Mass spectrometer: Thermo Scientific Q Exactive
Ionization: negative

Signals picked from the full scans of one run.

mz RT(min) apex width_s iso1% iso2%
230.923 13.86 1.7e5 11 - -
248.870 13.86 1.4e5 8 - -
468.018 13.86 1.4e5 10 - -
646.875 13.89 8.7e5 8 16 25
686.811 13.89 7.1e5 10 19 46
648.851 13.89 5.1e5 11 - -
304.115 13.89 4.1e5 16 - -
784.787 13.89 3.3e5 10 - -
143.970 13.89 3.1e5 15 - -
356.940 13.89 3.1e5 11 - -
328.900 13.89 2.7e5 11 - -
590.832 13.89 2.6e5 10 - -
457.020 13.89 2.5e5 10 - -
454.918 13.89 2.4e5 10 - -
289.995 13.89 1.7e5 11 - -
786.787 13.89 1.7e5 7 - -
552.895 13.89 1.6e5 7 - -
184.092 13.89 1.5e5 18 - -
144.973 13.89 1.4e5 14 - -
426.877 13.89 1.4e5 11 - -
338.929 13.89 1.3e5 11 - -
258.964 13.89 1.3e5 10 - -
554.997 13.89 1.2e5 7 - -
550.877 13.92 8.6e5 10 11 40
490.856 13.92 8.2e5 10 - -
588.833 13.92 7.1e5 10 - -
252.039 13.92 5.9e5 14 - -
110.985 13.92 5.5e5 11 - -
354.925 13.92 5.1e5 11 - -
296.901 13.92 4.8e5 9 - -
212.957 13.92 4.8e5 15 - -
159.965 13.92 4.4e5 17 - -
78.959 13.92 4.0e5 17 - -
256.947 13.92 3.9e5 13 - -
208.962 13.92 3.5e5 9 - -
492.854 13.92 3.2e5 8 - -
342.070 13.92 2.6e5 8 - -
650.852 13.92 2.2e5 10 - -
254.837 13.92 1.8e5 8 - -
160.968 13.92 1.6e5 13 - -
882.763 13.92 1.6e5 8 - -
216.994 13.92 1.5e5 8 - -
353.150 13.92 1.4e5 5 - -
492.836 13.92 1.4e5 8 - -
192.957 13.92 1.3e5 14 - -
388.911 13.92 1.3e5 15 - -
356.922 13.92 1.3e5 11 - -
644.029 13.94 9.4e5 9 22 -
114.980 13.94 9.3e5 14 - -
428.846 13.94 5.4e5 6 - -
137.996 13.94 4.8e5 14 - -
302.533 13.94 4.4e5 11 - -
444.032 13.94 4.2e5 9 - -
92.975 13.94 3.2e5 11 - -
742.006 13.94 2.6e5 9 - -
252.892 13.94 2.1e5 8 - -
779.962 13.94 2.0e5 9 - -
350.869 13.94 1.8e5 6 - -
430.844 13.94 1.8e5 6 - -
117.928 13.94 1.7e5 12 - -
160.949 13.94 1.6e5 11 - -
394.859 13.94 1.5e5 6 - -
299.002 13.94 1.4e5 14 - -
532.924 13.97 1.0e6 6 - -
221.030 13.97 9.3e5 9 - -
376.906 13.97 7.6e5 6 - -
490.914 13.97 7.1e5 6 - -
232.893 13.97 5.2e5 9 - -
292.914 13.97 3.1e5 7 - -
534.903 13.97 2.7e5 6 - -
630.901 13.97 2.6e5 6 - -
189.051 13.97 1.7e5 7 - -
228.118 13.97 1.5e5 23 - -
115.076 13.97 1.4e5 37 - -
122.024 13.97 1.4e5 9 - -
474.939 13.99 7.4e5 5 - -
171.006 13.99 7.1e5 10 - -
412.873 13.99 4.2e5 6 - -
458.909 13.99 3.9e5 5 - -
180.037 13.99 3.7e5 11 - -
760.078 13.99 3.2e5 8 - -
638.888 13.99 3.1e5 5 - -
614.928 13.99 3.1e5 5 - -
121.014 13.99 3.0e5 10 - -
197.048 13.99 2.9e5 14 - -
296.958 13.99 2.6e5 6 - -
158.939 13.99 2.6e5 14 - -
613.139 13.99 2.5e5 7 - -
251.989 13.99 2.3e5 7 - -
274.177 13.99 2.1e5 10 - -
628.055 13.99 1.9e5 7 - -
401.130 13.99 1.9e5 8 - -
174.016 13.99 1.8e5 7 - -
280.927 13.99 1.5e5 6 - -
266.005 13.99 1.5e5 6 - -
426.035 13.99 1.2e5 8 - -
196.983 14.01 8.8e5 9 - -
396.898 14.01 7.2e5 5 - -
236.065 14.01 7.0e5 20 - -
360.932 14.01 6.7e5 5 - -
